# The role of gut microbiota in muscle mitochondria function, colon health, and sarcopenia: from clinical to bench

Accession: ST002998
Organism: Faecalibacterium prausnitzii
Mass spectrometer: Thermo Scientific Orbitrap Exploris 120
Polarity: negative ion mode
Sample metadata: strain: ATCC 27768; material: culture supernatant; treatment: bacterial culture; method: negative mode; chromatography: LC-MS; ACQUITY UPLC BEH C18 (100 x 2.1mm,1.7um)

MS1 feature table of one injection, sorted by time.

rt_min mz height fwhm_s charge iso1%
4.27 329.0 2.9e5 4 - -
4.27 201.0 2.7e5 5 - -
4.27 115.0 2.2e5 5 - -
4.27 562.8 2.2e5 3 1 19
4.27 453.1 1.9e5 3 - -
4.27 269.1 1.8e5 6 - -
4.27 775.3 1.8e5 3 1 49
4.27 251.0 1.8e5 3 - -
4.27 214.1 1.8e5 7 - -
4.27 535.7 1.7e5 4 - -
4.27 858.4 1.7e5 4 - -
4.27 235.6 1.5e5 3 - -
4.27 456.2 1.4e5 7 - -
4.27 407.7 1.3e5 3 - -
4.27 556.2 1.2e5 5 - -
4.28 308.6 9.9e5 3 - -
4.28 510.2 8.4e5 3 1 23
4.28 357.1 6.9e5 3 - -
4.28 239.0 5.9e5 4 - -
4.28 218.0 5.2e5 3 - -
4.28 510.7 4.2e5 4 - -
4.28 219.1 3.6e5 5 - -
4.28 309.1 3.3e5 3 - -
4.28 436.2 2.7e5 3 - -
4.28 357.6 2.2e5 3 - -
4.28 329.1 2.1e5 3 - -
4.28 426.1 1.7e5 5 - -
4.28 90.0 1.6e5 2 - -
4.28 683.3 1.5e5 3 1 33
4.29 442.2 1.8e6 3 - -
4.29 884.4 1.1e6 3 1 46
4.29 341.1 1.1e6 3 - -
4.29 401.1 9.3e5 3 - -
4.29 287.1 9.1e5 5 - -
4.29 273.1 7.2e5 5 - -
4.29 131.0 7.1e5 3 - -
4.29 113.0 5.9e5 3 - -
4.29 325.5 5.2e5 3 - -
4.29 652.1 4.2e5 3 1 27
4.29 495.7 3.3e5 4 - -
4.29 372.1 3.1e5 6 - -
4.29 287.6 2.3e5 3 - -
4.29 561.2 1.8e5 5 - -
4.29 483.1 1.8e5 7 - -
4.29 297.1 1.4e5 4 - -
4.29 644.3 1.2e5 3 - -
4.29 203.1 1.2e5 4 - -
4.30 403.6 8.9e5 3 - -
4.30 808.3 7.4e5 3 1 35
4.30 257.1 7.0e5 3 - -
4.30 501.2 5.6e5 5 - -
4.30 616.3 5.2e5 5 - -
4.30 199.0 5.0e5 5 - -
4.30 374.1 4.1e5 3 - -
4.30 707.3 2.6e5 3 - -
4.30 242.1 2.4e5 4 - -
4.30 720.3 2.3e5 3 - -
4.30 472.2 2.1e5 6 - -
4.30 400.7 1.8e5 3 - -
4.30 614.3 1.6e5 3 - -
4.30 470.7 1.5e5 4 1 49
4.30 675.3 1.4e5 4 1 45
4.30 422.2 1.4e5 7 - -
4.31 567.3 2.7e6 3 1 8
4.31 354.1 1.3e6 3 - -
4.31 459.1 9.6e5 3 - -
4.31 293.0 6.4e5 3 - -
4.31 625.1 5.2e5 3 1 31
4.31 545.2 3.5e5 3 - -
4.31 489.1 3.2e5 4 - -
4.31 283.3 2.8e5 4 - -
4.31 473.2 2.8e5 5 - -
4.31 512.7 2.6e5 4 - -
4.31 1134.5 2.4e5 3 1 47
4.31 513.2 1.8e5 4 - -
4.31 572.2 1.6e5 4 - -
4.31 392.1 1.2e5 5 - -
4.32 736.3 1.3e6 3 1 32
4.32 367.6 9.1e5 3 - -
4.32 304.1 8.1e5 3 - -
4.32 1094.5 7.8e5 3 1 46
4.32 376.1 7.6e5 3 - -
4.32 411.7 3.9e5 3 - -
4.32 330.1 3.8e5 3 - -
4.32 292.1 3.6e5 3 1 30
4.32 368.1 3.5e5 3 - -
4.32 750.3 3.2e5 4 1 43
4.32 335.1 3.2e5 4 - -
4.32 446.1 2.8e5 5 - -
4.32 856.4 2.0e5 2 - -
4.32 702.3 1.5e5 5 - -
4.32 163.0 1.4e5 8 - -
4.32 418.2 1.4e5 3 - -
4.32 266.0 1.3e5 3 - -
4.32 637.3 1.3e5 5 - -
4.32 412.2 1.3e5 5 - -
4.32 307.1 1.3e5 4 - -
4.32 705.3 1.2e5 3 - -
4.32 601.8 1.1e5 3 - -
4.34 604.2 2.7e6 3 1 25
4.34 476.2 2.3e6 3 1 20
4.34 301.6 1.1e6 3 - -
4.34 557.2 7.6e5 3 - -
4.34 243.1 7.5e5 5 - -
4.34 187.0 6.7e5 3 - -
4.34 457.5 6.4e5 3 - -
4.34 132.0 5.3e5 3 - -
4.34 514.2 5.1e5 2 1 38
4.34 204.0 5.1e5 3 - -
4.34 125.0 4.0e5 3 - -
4.34 145.0 3.7e5 3 - -
4.34 661.3 3.4e5 3 1 36
4.34 582.3 3.3e5 3 - -
4.34 632.2 3.3e5 3 - -
4.34 540.3 3.2e5 4 - -
4.34 458.0 2.7e5 3 - -
4.34 487.2 2.4e5 7 - -
4.34 374.7 2.1e5 4 - -
4.34 281.0 2.0e5 3 - -
4.34 574.2 1.9e5 5 - -
4.34 348.1 1.8e5 9 - -
4.34 352.2 1.8e5 3 - -
4.34 582.8 1.7e5 3 - -
4.34 702.8 1.6e5 3 - -
4.34 611.2 1.6e5 3 - -
4.34 160.0 1.5e5 7 - -
4.34 540.7 1.5e5 3 - -
4.34 468.6 1.4e5 3 - -
4.34 529.2 1.3e5 5 - -
4.35 691.2 1.4e6 3 1 29
4.35 461.1 8.9e5 3 - -
4.35 235.0 7.8e5 3 - -
4.35 345.1 6.0e5 4 - -
4.35 189.0 4.7e5 4 - -
4.35 460.2 4.3e5 5 - -
4.35 332.1 3.9e5 4 - -
4.35 484.2 3.9e5 5 1 13
4.35 265.1 3.9e5 4 - -
4.35 270.2 2.8e5 6 - -
4.35 345.6 1.9e5 5 - -
4.35 484.7 1.6e5 3 - -
4.35 384.7 1.5e5 6 - -
4.36 261.1 2.9e6 3 1 9
4.36 274.1 2.8e6 3 - -
4.36 433.2 2.0e6 3 1 20
4.36 477.5 5.6e5 4 - -
4.36 563.2 4.3e5 5 1 24
4.36 295.0 3.6e5 3 - -
4.36 560.2 2.9e5 3 - -
4.36 736.8 2.6e5 5 - -
4.36 408.1 1.6e5 8 - -
4.36 358.1 1.6e5 5 - -
4.36 378.2 1.6e5 6 - -
4.36 526.2 1.2e5 5 - -
4.37 517.2 2.7e6 3 1 21
4.37 746.4 1.5e6 3 1 43
4.37 117.0 1.3e6 3 - -
4.37 372.7 1.2e6 3 1 11
4.37 629.1 6.3e5 3 - -
4.37 314.0 6.0e5 3 - -
4.37 255.2 5.3e5 9 - -
4.37 373.2 4.5e5 3 - -
4.37 421.2 4.2e5 3 - -
4.37 258.1 4.0e5 3 - -
4.37 361.2 3.8e5 3 - -
4.37 73.0 3.1e5 96 - -
4.37 488.6 3.1e5 3 - -
4.37 317.1 3.0e5 6 - -
4.37 444.2 2.6e5 5 - -
4.37 610.3 2.5e5 4 - -
4.37 229.0 1.8e5 7 - -
4.37 732.3 1.1e5 4 - -
4.38 245.1 2.1e6 3 1 12
4.38 241.1 5.7e5 5 - -
4.38 651.1 4.6e5 3 - -
4.38 479.1 3.8e5 4 - -
4.38 596.8 3.7e5 3 - -
4.38 597.8 3.2e5 3 1 36
4.38 418.7 2.7e5 3 - -
4.38 729.4 2.2e5 3 1 36
4.38 535.7 1.8e5 3 - -
4.38 419.2 1.8e5 4 - -
4.38 421.7 1.7e5 3 - -
4.38 711.8 1.6e5 5 - -
4.38 615.2 1.4e5 3 - -
4.38 630.8 1.4e5 2 - -
4.38 768.3 1.2e5 3 - -
4.39 197.0 2.3e6 3 - -
4.39 87.0 1.3e6 7 - -
4.39 202.1 1.1e6 4 - -
4.39 338.1 6.5e5 3 - -
4.39 391.0 5.8e5 3 - -
4.39 217.1 4.7e5 3 - -
4.39 549.3 3.9e5 4 - -
4.39 241.0 3.6e5 5 - -
4.39 282.2 3.4e5 3 - -
4.39 343.1 3.3e5 3 - -
4.39 711.3 3.2e5 3 - -
4.39 728.9 3.1e5 4 1 33
4.39 211.0 2.9e5 3 - -
